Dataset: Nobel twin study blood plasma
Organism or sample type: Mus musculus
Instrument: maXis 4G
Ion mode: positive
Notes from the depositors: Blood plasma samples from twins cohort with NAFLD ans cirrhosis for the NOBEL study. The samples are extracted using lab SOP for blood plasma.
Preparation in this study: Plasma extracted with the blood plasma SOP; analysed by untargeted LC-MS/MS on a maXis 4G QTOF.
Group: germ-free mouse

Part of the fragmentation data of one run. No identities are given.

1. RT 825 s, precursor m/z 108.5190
mass/charge & RelativeIntensity \\
77.9998 & 14 \\
82.9964 & 4 \\
85.0062 & 4 \\
86.0078 & 24 \\
87.0048 & 100 \\
90.9494 & 3 \\
95.0125 & 12 \\
95.0336 & 6 \\
96.0096 & 53 \\
97.0340 & 4 \\
99.9488 & 3 \\
104.0196 & 6 \\
105.0146 & 7 \\
106.0247 & 4 \\

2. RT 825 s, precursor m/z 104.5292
mass/charge & RelativeIntensity \\
77.9996 & 18 \\
80.9939 & 10 \\
81.0161 & 25 \\
90.0195 & 100 \\
92.0035 & 16 \\
93.0199 & 9 \\
99.0242 & 38 \\

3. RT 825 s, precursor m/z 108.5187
mass/charge & RelativeIntensity \\
77.9997 & 32 \\
79.0191 & 3 \\
83.0012 & 8 \\
86.0093 & 27 \\
87.0048 & 100 \\
88.9899 & 4 \\
95.0134 & 6 \\
95.0325 & 4 \\
96.0110 & 50 \\
98.0142 & 9 \\
99.9488 & 12 \\

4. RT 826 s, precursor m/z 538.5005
mass/charge & RelativeIntensity \\
163.0254 & 13 \\
199.0739 & 14 \\
229.9223 & 29 \\
261.7863 & 16 \\
315.7680 & 14 \\
319.9165 & 16 \\
321.9339 & 17 \\
331.4044 & 13 \\
355.3549 & 14 \\
364.9042 & 14 \\
373.3739 & 17 \\
376.9160 & 14 \\
382.7922 & 15 \\
382.9277 & 14 \\
388.6769 & 18 \\
396.8892 & 13 \\
399.8328 & 13 \\
426.4745 & 13 \\
430.2795 & 16 \\
436.3046 & 18 \\
442.9977 & 19 \\
445.7235 & 13 \\
447.8508 & 13 \\
450.3623 & 15 \\
454.9179 & 15 \\
473.1600 & 14 \\
481.0013 & 14 \\
484.8755 & 13 \\
498.4940 & 49 \\
498.9876 & 26 \\
501.1961 & 15 \\
507.4244 & 14 \\
507.5020 & 100 \\
509.3152 & 15 \\
519.5129 & 21 \\
527.5136 & 14 \\

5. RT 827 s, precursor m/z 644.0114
mass/charge & RelativeIntensity \\
112.0760 & 14 \\
149.0176 & 19 \\
174.9009 & 15 \\
183.0702 & 13 \\
272.0293 & 13 \\
274.9510 & 16 \\
291.7849 & 15 \\
329.2910 & 15 \\
345.7305 & 15 \\
351.6990 & 18 \\
352.7383 & 19 \\
353.2809 & 19 \\
385.0069 & 16 \\
394.1972 & 13 \\
415.8636 & 13 \\
416.7539 & 13 \\
419.8228 & 13 \\
444.2767 & 17 \\
447.7011 & 24 \\
448.9396 & 15 \\
450.9279 & 17 \\
499.9147 & 16 \\
509.8502 & 14 \\
527.8721 & 27 \\
528.9274 & 19 \\
540.0877 & 13 \\
541.3318 & 21 \\
552.7433 & 17 \\
553.7261 & 15 \\
553.9138 & 18 \\
565.7723 & 17 \\
585.7170 & 18 \\
590.2842 & 19 \\
600.0147 & 19 \\
618.8923 & 13 \\
644.0110 & 100 \\

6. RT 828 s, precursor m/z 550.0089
mass/charge & RelativeIntensity \\
115.9613 & 64 \\
133.9729 & 52 \\
167.0248 & 15 \\
215.9768 & 10 \\
229.9183 & 15 \\
230.9172 & 10 \\
232.9235 & 12 \\
233.9068 & 9 \\
241.8620 & 10 \\
247.9276 & 9 \\
258.9637 & 10 \\
296.9236 & 12 \\
299.9250 & 9 \\
346.0787 & 9 \\
350.9724 & 15 \\
403.0833 & 9 \\
406.1874 & 10 \\
411.8122 & 11 \\
414.8806 & 9 \\
433.9500 & 12 \\
441.3543 & 10 \\
452.4469 & 9 \\
462.9644 & 9 \\
485.8092 & 9 \\
496.4760 & 9 \\
511.0302 & 12 \\
525.9949 & 20 \\
526.5029 & 40 \\
526.9949 & 100 \\
527.4980 & 12 \\
528.0074 & 34 \\
530.0033 & 9 \\
537.4973 & 9 \\
539.5203 & 10 \\
547.0343 & 9 \\
547.9211 & 9 \\

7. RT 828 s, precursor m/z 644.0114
mass/charge & RelativeIntensity \\
137.1324 & 13 \\
306.6917 & 20 \\
328.7515 & 14 \\
372.6993 & 16 \\
378.2912 & 18 \\
381.0976 & 16 \\
398.8321 & 15 \\
404.4295 & 20 \\
413.8349 & 19 \\
414.2570 & 23 \\
440.8490 & 16 \\
444.7832 & 14 \\
460.0432 & 21 \\
463.8541 & 14 \\
474.7804 & 20 \\
476.7874 & 16 \\
480.2536 & 19 \\
484.3102 & 15 \\
489.7917 & 16 \\
497.1447 & 16 \\
515.6655 & 16 \\
522.0712 & 15 \\
526.1872 & 21 \\
528.3140 & 17 \\
531.1153 & 20 \\
533.3341 & 14 \\
533.3848 & 18 \\
538.7855 & 16 \\
539.6519 & 14 \\
544.9949 & 14 \\
551.8210 & 14 \\
555.1852 & 16 \\
571.0637 & 18 \\
577.0491 & 19 \\
597.1675 & 14 \\
644.0054 & 100 \\

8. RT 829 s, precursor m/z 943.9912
mass/charge & RelativeIntensity \\
152.9825 & 13 \\
221.9466 & 16 \\
242.9102 & 13 \\
300.0309 & 15 \\
340.6977 & 16 \\
341.1941 & 14 \\
354.8330 & 13 \\
389.6900 & 16 \\
489.9383 & 15 \\
509.2401 & 17 \\
533.4973 & 13 \\
600.6635 & 18 \\
607.2900 & 14 \\
609.6020 & 15 \\
612.1982 & 15 \\
618.0668 & 15 \\
630.7402 & 13 \\
632.8016 & 13 \\
641.3311 & 16 \\
655.7626 & 14 \\
665.7130 & 13 \\
678.2119 & 13 \\
686.7342 & 12 \\
696.0091 & 12 \\
697.5880 & 19 \\
724.2886 & 14 \\
737.3859 & 17 \\
740.4980 & 15 \\
746.6918 & 12 \\
747.0231 & 14 \\
786.6442 & 13 \\
791.8904 & 13 \\
802.2547 & 12 \\
817.2202 & 13 \\
922.0031 & 12 \\
943.9840 & 100 \\

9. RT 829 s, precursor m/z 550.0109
mass/charge & RelativeIntensity \\
76.9371 & 11 \\
112.9927 & 11 \\
113.9663 & 15 \\
115.9614 & 83 \\
131.0024 & 20 \\
133.9688 & 21 \\
149.0122 & 13 \\
192.9217 & 11 \\
261.0227 & 13 \\
281.3252 & 12 \\
315.7503 & 14 \\
319.9291 & 15 \\
321.9384 & 14 \\
332.7777 & 15 \\
334.2862 & 11 \\
379.3100 & 12 \\
399.0933 & 11 \\
461.6888 & 15 \\
474.3303 & 12 \\
474.9035 & 16 \\
496.4809 & 21 \\
498.4205 & 12 \\
508.9777 & 12 \\
510.6555 & 14 \\
513.7462 & 14 \\
519.4934 & 30 \\
525.9945 & 20 \\
526.3713 & 12 \\
526.5026 & 34 \\
526.9936 & 100 \\
527.4970 & 45 \\
527.9897 & 44 \\
536.9966 & 11 \\
537.9825 & 13 \\
538.7363 & 15 \\
539.4980 & 11 \\

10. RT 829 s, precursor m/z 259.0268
mass/charge & RelativeIntensity \\
84.9593 & 27 \\
112.9959 & 20 \\
114.9523 & 23 \\
128.0688 & 14 \\
129.9619 & 19 \\
131.0028 & 84 \\
147.9746 & 17 \\
149.0128 & 63 \\
157.9000 & 18 \\
165.0022 & 18 \\
168.9807 & 15 \\
184.9885 & 80 \\
192.9379 & 15 \\
195.9632 & 16 \\
199.9254 & 15 \\
200.8671 & 15 \\
201.0263 & 16 \\
202.9656 & 14 \\
204.8869 & 17 \\
207.1075 & 14 \\
208.8758 & 19 \\
211.1014 & 13 \\
218.9892 & 18 \\
220.0058 & 19 \\
220.0490 & 16 \\
220.8895 & 18 \\
221.9364 & 18 \\
223.0481 & 100 \\
235.0188 & 14 \\
235.8472 & 19 \\
235.8711 & 18 \\
235.9648 & 19 \\
238.8761 & 18 \\
240.9220 & 19 \\
247.0331 & 17 \\
250.0551 & 22 \\

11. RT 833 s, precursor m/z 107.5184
mass/charge & RelativeIntensity \\
75.0105 & 26 \\
77.0034 & 20 \\
84.0165 & 47 \\
86.0082 & 6 \\
87.0045 & 21 \\
88.9333 & 7 \\
88.9490 & 3 \\
90.9044 & 8 \\
90.9500 & 11 \\
93.0215 & 100 \\
102.0255 & 9 \\
105.0144 & 5 \\

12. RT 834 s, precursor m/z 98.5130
mass/charge & RelativeIntensity \\
78.0001 & 40 \\
80.9339 & 3 \\
81.9591 & 6 \\
82.9981 & 4 \\
83.9969 & 8 \\
87.0051 & 100 \\
88.0045 & 6 \\
88.9528 & 5 \\
90.0089 & 6 \\
90.9481 & 5 \\
95.0110 & 6 \\
96.0103 & 59 \\

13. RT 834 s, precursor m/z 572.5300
mass/charge & RelativeIntensity \\
130.9980 & 15 \\
187.0268 & 11 \\
188.0055 & 11 \\
210.9691 & 11 \\
243.9378 & 13 \\
258.2981 & 12 \\
267.1669 & 18 \\
273.8295 & 16 \\
309.7697 & 11 \\
337.1893 & 12 \\
366.4261 & 11 \\
384.8617 & 13 \\
409.7460 & 12 \\
409.8266 & 17 \\
416.7281 & 13 \\
431.4182 & 18 \\
439.0097 & 14 \\
443.8435 & 19 \\
444.5398 & 14 \\
451.4869 & 14 \\
464.9006 & 12 \\
465.8827 & 17 \\
471.8501 & 16 \\
472.2685 & 13 \\
477.4561 & 12 \\
478.1427 & 22 \\
495.5241 & 18 \\
496.7906 & 12 \\
497.9966 & 13 \\
500.8648 & 11 \\
519.8446 & 12 \\
526.5071 & 44 \\
527.0064 & 100 \\
528.4991 & 26 \\
539.4860 & 16 \\
543.4985 & 11 \\

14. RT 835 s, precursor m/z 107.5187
mass/charge & RelativeIntensity \\
84.0157 & 15 \\
86.0066 & 55 \\
87.0054 & 25 \\
89.0615 & 22 \\
90.9486 & 11 \\
93.0221 & 100 \\
95.0119 & 22 \\
96.0112 & 78 \\
98.9779 & 10 \\
99.9462 & 14 \\

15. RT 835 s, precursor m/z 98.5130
mass/charge & RelativeIntensity \\
77.9995 & 14 \\
82.9971 & 5 \\
83.0878 & 5 \\
86.0070 & 4 \\
87.0051 & 100 \\
87.0549 & 4 \\
87.1066 & 5 \\
90.9470 & 4 \\
96.0101 & 61 \\
97.0011 & 5 \\

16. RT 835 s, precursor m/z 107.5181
mass/charge & RelativeIntensity \\
77.0023 & 22 \\
82.9815 & 8 \\
84.0160 & 24 \\
86.0063 & 36 \\
87.0038 & 39 \\
90.9020 & 8 \\
93.0220 & 100 \\
103.0016 & 5 \\

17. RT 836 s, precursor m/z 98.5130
mass/charge & RelativeIntensity \\
78.0002 & 24 \\
82.9978 & 9 \\
87.0054 & 100 \\
87.1010 & 7 \\
90.9520 & 3 \\
95.0127 & 11 \\
96.0101 & 76 \\
97.0102 & 5 \\

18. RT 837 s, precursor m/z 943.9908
mass/charge & RelativeIntensity \\
222.1960 & 7 \\
279.0780 & 9 \\
309.0041 & 7 \\
311.8338 & 12 \\
314.8983 & 9 \\
359.6965 & 10 \\
359.7821 & 8 \\
379.8669 & 9 \\
410.9494 & 12 \\
458.8002 & 8 \\
544.6239 & 9 \\
586.3624 & 13 \\
651.7001 & 8 \\
666.6467 & 9 \\
666.6945 & 11 \\
673.6075 & 11 \\
703.1175 & 7 \\
713.3624 & 11 \\
731.1492 & 7 \\
732.6895 & 8 \\
734.5151 & 9 \\
735.0353 & 7 \\
754.6505 & 7 \\
763.8605 & 12 \\
767.1993 & 8 \\
779.5234 & 9 \\
788.2959 & 7 \\
792.7426 & 14 \\
807.7454 & 8 \\
808.1132 & 7 \\
815.3344 & 9 \\
822.1248 & 8 \\
838.9595 & 11 \\
885.0836 & 9 \\
921.9938 & 9 \\
943.9894 & 100 \\

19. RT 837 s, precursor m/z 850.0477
mass/charge & RelativeIntensity \\
149.9705 & 4 \\
173.9948 & 4 \\
182.9492 & 4 \\
210.9246 & 5 \\
216.9566 & 7 \\
227.9275 & 9 \\
236.9590 & 6 \\
245.9346 & 6 \\
254.9662 & 6 \\
277.9566 & 5 \\
292.9276 & 5 \\
317.9370 & 5 \\
324.9309 & 4 \\
338.3542 & 4 \\
340.9241 & 5 \\
351.7118 & 4 \\
355.2012 & 7 \\
451.9480 & 5 \\
523.9760 & 7 \\
535.7239 & 4 \\
563.9592 & 6 \\
573.9184 & 4 \\
579.0535 & 5 \\
603.7773 & 4 \\
630.1555 & 6 \\
655.9701 & 4 \\
675.9698 & 10 \\
697.2047 & 4 \\
699.2056 & 4 \\
700.4133 & 5 \\
721.3783 & 5 \\
737.1398 & 4 \\
808.0026 & 100 \\
809.0142 & 14 \\
810.0206 & 7 \\
850.0453 & 26 \\

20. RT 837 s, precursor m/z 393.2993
mass/charge & RelativeIntensity \\
82.9859 & 9 \\
121.0037 & 7 \\
211.9811 & 7 \\
215.8993 & 6 \\
220.8804 & 5 \\
224.8841 & 8 \\
236.0666 & 6 \\
240.9081 & 7 \\
259.0735 & 8 \\
263.9869 & 7 \\
277.1442 & 6 \\
278.0885 & 6 \\
291.0517 & 8 \\
293.8539 & 6 \\
293.9293 & 5 \\
305.1361 & 6 \\
306.7802 & 9 \\
308.0750 & 5 \\
309.8655 & 6 \\
311.9421 & 7 \\
316.9384 & 8 \\
322.9547 & 7 \\
323.8711 & 9 \\
327.2299 & 8 \\
328.1676 & 7 \\
329.1786 & 5 \\
334.8673 & 5 \\
335.0527 & 7 \\
337.9020 & 6 \\
339.3547 & 10 \\
345.7087 & 5 \\
346.3439 & 7 \\
353.1461 & 7 \\
368.8805 & 6 \\
387.9614 & 11 \\
393.2973 & 100 \\

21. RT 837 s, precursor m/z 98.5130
mass/charge & RelativeIntensity \\
77.9993 & 10 \\
82.9975 & 4 \\
87.0052 & 100 \\
90.9455 & 4 \\
95.0107 & 3 \\
96.0102 & 63 \\
97.0117 & 4 \\

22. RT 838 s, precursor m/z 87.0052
mass/charge & RelativeIntensity \\
75.0101 & 25 \\
76.0147 & 33 \\
82.9994 & 25 \\
84.0161 & 100 \\
87.0042 & 45 \\

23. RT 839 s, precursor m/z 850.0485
mass/charge & RelativeIntensity \\
155.9799 & 3 \\
164.9602 & 3 \\
175.9816 & 5 \\
185.9609 & 3 \\
225.0008 & 3 \\
227.9261 & 5 \\
228.9117 & 4 \\
237.9648 & 6 \\
246.9247 & 3 \\
289.0839 & 3 \\
317.9398 & 4 \\
319.9192 & 5 \\
327.9208 & 3 \\
368.7650 & 4 \\
398.7022 & 4 \\
452.9380 & 3 \\
472.3805 & 4 \\
508.1501 & 5 \\
521.2278 & 4 \\
563.9669 & 13 \\
569.8124 & 3 \\
675.9715 & 6 \\
691.2946 & 4 \\
691.6393 & 5 \\
700.6975 & 4 \\
701.0434 & 5 \\
705.0267 & 5 \\
720.5571 & 5 \\
757.1182 & 3 \\
808.0011 & 100 \\
809.0007 & 28 \\
809.9627 & 4 \\
850.0471 & 29 \\

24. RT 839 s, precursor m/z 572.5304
mass/charge & RelativeIntensity \\
146.9752 & 9 \\
167.9904 & 8 \\
178.9651 & 8 \\
187.9942 & 8 \\
287.8766 & 12 \\
295.3520 & 12 \\
303.2887 & 9 \\
304.7807 & 10 \\
304.8944 & 11 \\
317.0858 & 10 \\
319.9576 & 11 \\
351.3331 & 9 \\
365.6661 & 10 \\
376.8046 & 10 \\
412.8279 & 10 \\
419.3767 & 10 \\
427.7900 & 9 \\
432.0057 & 12 \\
434.8014 & 10 \\
442.9199 & 8 \\
494.3593 & 9 \\
494.8900 & 9 \\
503.4368 & 12 \\
507.9933 & 11 \\
510.3306 & 10 \\
514.7618 & 15 \\
517.2709 & 10 \\
525.7154 & 8 \\
526.5054 & 100 \\
527.0074 & 42 \\
527.0803 & 13 \\
533.1653 & 11 \\
534.4995 & 8 \\
538.0072 & 12 \\
546.9404 & 9 \\
548.5358 & 8 \\

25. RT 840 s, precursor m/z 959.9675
mass/charge & RelativeIntensity \\
210.9057 & 13 \\
247.9312 & 13 \\
296.1953 & 11 \\
303.8408 & 15 \\
313.2923 & 13 \\
404.4982 & 13 \\
424.8827 & 13 \\
448.8500 & 14 \\
453.9432 & 12 \\
470.8592 & 14 \\
492.8227 & 16 \\
539.7983 & 14 \\
541.6094 & 14 \\
541.9682 & 14 \\
556.7345 & 15 \\
613.6891 & 17 \\
636.5760 & 19 \\
653.6657 & 14 \\
678.7625 & 10 \\
733.3373 & 10 \\
751.6726 & 10 \\
758.5745 & 12 \\
759.8785 & 17 \\
767.2306 & 10 \\
775.9363 & 15 \\
787.7449 & 15 \\
788.5718 & 10 \\
789.3575 & 11 \\
796.6810 & 13 \\
805.1214 & 23 \\
825.6208 & 15 \\
825.9974 & 13 \\
868.7198 & 11 \\
872.5485 & 13 \\
921.9933 & 31 \\
957.9883 & 100 \\

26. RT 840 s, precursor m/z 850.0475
mass/charge & RelativeIntensity \\
154.9982 & 4 \\
175.9883 & 5 \\
194.9469 & 3 \\
196.9225 & 4 \\
197.9510 & 4 \\
226.8468 & 3 \\
227.9216 & 4 \\
228.9142 & 11 \\
245.9416 & 8 \\
248.9136 & 5 \\
268.9227 & 3 \\
291.9354 & 5 \\
297.9349 & 4 \\
299.9293 & 5 \\
344.7636 & 4 \\
416.7771 & 3 \\
460.9685 & 4 \\
542.6600 & 3 \\
543.9570 & 4 \\
564.9598 & 4 \\
567.0098 & 5 \\
611.3055 & 3 \\
612.3645 & 5 \\
642.1628 & 3 \\
645.7041 & 3 \\
655.9706 & 4 \\
656.9673 & 4 \\
667.1884 & 4 \\
675.9990 & 7 \\
677.9976 & 4 \\
681.8498 & 4 \\
707.6660 & 4 \\
714.0178 & 3 \\
807.9946 & 100 \\
808.9976 & 15 \\
850.0487 & 16 \\

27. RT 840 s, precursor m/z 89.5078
mass/charge & RelativeIntensity \\
77.9992 & 11 \\
82.9979 & 4 \\
86.0067 & 5 \\
87.0055 & 100 \\

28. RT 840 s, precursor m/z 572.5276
mass/charge & RelativeIntensity \\
116.9631 & 10 \\
131.0023 & 17 \\
131.0390 & 12 \\
132.9621 & 12 \\
134.9753 & 12 \\
144.9637 & 17 \\
150.9658 & 10 \\
164.9830 & 17 \\
201.0837 & 10 \\
207.7785 & 12 \\
275.8837 & 14 \\
296.9077 & 11 \\
299.9264 & 10 \\
328.8412 & 9 \\
331.3177 & 9 \\
341.9410 & 10 \\
353.2000 & 9 \\
357.2927 & 12 \\
385.4656 & 12 \\
408.0045 & 10 \\
413.0627 & 10 \\
426.0963 & 9 \\
464.3350 & 14 \\
465.3433 & 13 \\
497.1505 & 12 \\
505.8287 & 11 \\
526.5029 & 100 \\
527.0023 & 43 \\
527.9754 & 10 \\
528.4957 & 10 \\
531.9500 & 10 \\
535.5141 & 16 \\
537.5109 & 14 \\
543.4892 & 15 \\
547.0158 & 12 \\
570.2382 & 10 \\

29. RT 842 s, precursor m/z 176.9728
mass/charge & RelativeIntensity \\
82.9785 & 5 \\
84.9619 & 11 \\
86.9753 & 9 \\
88.9694 & 9 \\
94.8994 & 6 \\
96.9580 & 10 \\
106.9949 & 19 \\
112.9914 & 21 \\
116.9621 & 11 \\
128.9510 & 21 \\
131.0006 & 73 \\
132.0043 & 6 \\
134.9936 & 8 \\
135.9468 & 27 \\
136.9351 & 9 \\
140.9835 & 9 \\
141.0694 & 13 \\
141.9532 & 10 \\
144.0937 & 9 \\
146.9593 & 11 \\
149.0150 & 100 \\
149.9423 & 13 \\
149.9737 & 11 \\
150.9800 & 15 \\
151.0109 & 6 \\
155.0146 & 11 \\
158.0040 & 6 \\
158.9644 & 25 \\
159.9688 & 17 \\
160.0133 & 10 \\
160.9688 & 8 \\
162.9778 & 10 \\
167.0258 & 46 \\
170.9763 & 14 \\
171.0249 & 13 \\
174.9752 & 6 \\

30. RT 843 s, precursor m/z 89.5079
mass/charge & RelativeIntensity \\
78.0002 & 26 \\
81.9397 & 4 \\
82.9987 & 3 \\
86.0079 & 7 \\
87.0053 & 100 \\

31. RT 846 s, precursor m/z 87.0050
mass/charge & RelativeIntensity \\
84.0152 & 100 \\
87.0056 & 52 \\

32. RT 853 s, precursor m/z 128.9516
mass/charge & RelativeIntensity \\
84.0177 & 10 \\
84.0831 & 6 \\
84.9600 & 6 \\
85.9643 & 8 \\
86.0626 & 7 \\
88.9064 & 3 \\
88.9701 & 5 \\
96.9617 & 5 \\
102.0155 & 8 \\
110.9620 & 5 \\
117.9546 & 6 \\
128.9530 & 100 \\

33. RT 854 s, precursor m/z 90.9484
mass/charge & RelativeIntensity \\
79.0196 & 11 \\
80.0008 & 12 \\
88.0047 & 13 \\
88.0242 & 100 \\

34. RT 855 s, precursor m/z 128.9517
mass/charge & RelativeIntensity \\
83.0495 & 6 \\
84.0422 & 8 \\
85.0662 & 10 \\
85.9342 & 6 \\
86.0143 & 10 \\
86.9766 & 7 \\
87.0056 & 7 \\
88.9551 & 7 \\
88.9692 & 5 \\
88.9864 & 8 \\
95.0136 & 9 \\
100.9896 & 6 \\
102.0251 & 7 \\
106.9231 & 5 \\
106.9658 & 4 \\
108.9351 & 8 \\
111.9714 & 7 \\
113.9644 & 6 \\
116.0036 & 10 \\
118.9450 & 8 \\
120.0249 & 8 \\
120.9619 & 7 \\
126.9722 & 6 \\
128.9521 & 100 \\

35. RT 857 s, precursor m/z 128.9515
mass/charge & RelativeIntensity \\
77.0373 & 16 \\
78.9979 & 12 \\
84.9593 & 15 \\
86.0229 & 9 \\
88.9539 & 27 \\
93.0191 & 19 \\
98.9491 & 13 \\
98.9988 & 4 \\
100.9328 & 14 \\
108.9964 & 23 \\
113.9852 & 18 \\
116.0381 & 14 \\
118.9435 & 32 \\
127.0140 & 14 \\
128.9517 & 100 \\

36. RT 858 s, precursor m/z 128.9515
mass/charge & RelativeIntensity \\
82.0157 & 8 \\
84.9628 & 8 \\
89.0158 & 4 \\
100.0750 & 6 \\
100.9544 & 8 \\
101.0453 & 7 \\
102.0132 & 4 \\
105.0278 & 9 \\
111.9636 & 10 \\
114.9544 & 6 \\
114.9687 & 8 \\
118.9537 & 7 \\
118.9703 & 11 \\
119.9541 & 4 \\
128.9506 & 100 \\

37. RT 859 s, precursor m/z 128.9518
mass/charge & RelativeIntensity \\
83.0865 & 4 \\
86.9545 & 5 \\
88.9515 & 7 \\
90.9500 & 15 \\
93.0198 & 7 \\
97.9876 & 5 \\
105.0280 & 13 \\
110.0098 & 14 \\
111.0467 & 6 \\
111.9708 & 5 \\
115.0264 & 10 \\
115.9999 & 4 \\
117.9722 & 10 \\
118.9423 & 5 \\
119.9652 & 3 \\
120.9678 & 8 \\
125.9677 & 8 \\
127.0208 & 7 \\
127.0372 & 5 \\
128.9517 & 100 \\

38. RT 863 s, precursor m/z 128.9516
mass/charge & RelativeIntensity \\
84.0451 & 15 \\
87.0068 & 15 \\
88.0248 & 17 \\
88.9701 & 11 \\
96.9894 & 10 \\
104.9777 & 14 \\
111.9722 & 13 \\
112.9566 & 9 \\
125.0033 & 19 \\
128.9538 & 100 \\

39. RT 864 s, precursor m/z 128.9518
mass/charge & RelativeIntensity \\
82.0631 & 7 \\
84.0807 & 7 \\
84.9582 & 9 \\
97.0073 & 4 \\
99.0024 & 8 \\
113.9641 & 7 \\
118.9545 & 8 \\
128.9502 & 100 \\

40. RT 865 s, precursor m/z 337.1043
mass/charge & RelativeIntensity \\
127.9600 & 17 \\
139.0761 & 11 \\
151.0106 & 13 \\
173.0146 & 7 \\
173.8379 & 11 \\
175.1122 & 11 \\
181.0886 & 18 \\
196.9296 & 15 \\
209.9242 & 12 \\
220.0041 & 15 \\
223.8501 & 18 \\
229.0931 & 10 \\
230.8797 & 12 \\
233.8039 & 17 \\
233.8936 & 10 \\
236.8570 & 12 \\
244.9487 & 18 \\
245.8975 & 17 \\
248.8261 & 6 \\
252.0643 & 10 \\
252.9688 & 14 \\
256.8889 & 7 \\
256.9614 & 10 \\
262.9984 & 15 \\
268.7936 & 15 \\
270.8790 & 14 \\
273.1138 & 13 \\
277.2446 & 13 \\
277.8781 & 20 \\
291.9175 & 10 \\
299.9144 & 9 \\
301.8900 & 16 \\
310.8820 & 14 \\
315.8878 & 16 \\
335.1443 & 7 \\
337.1064 & 100 \\
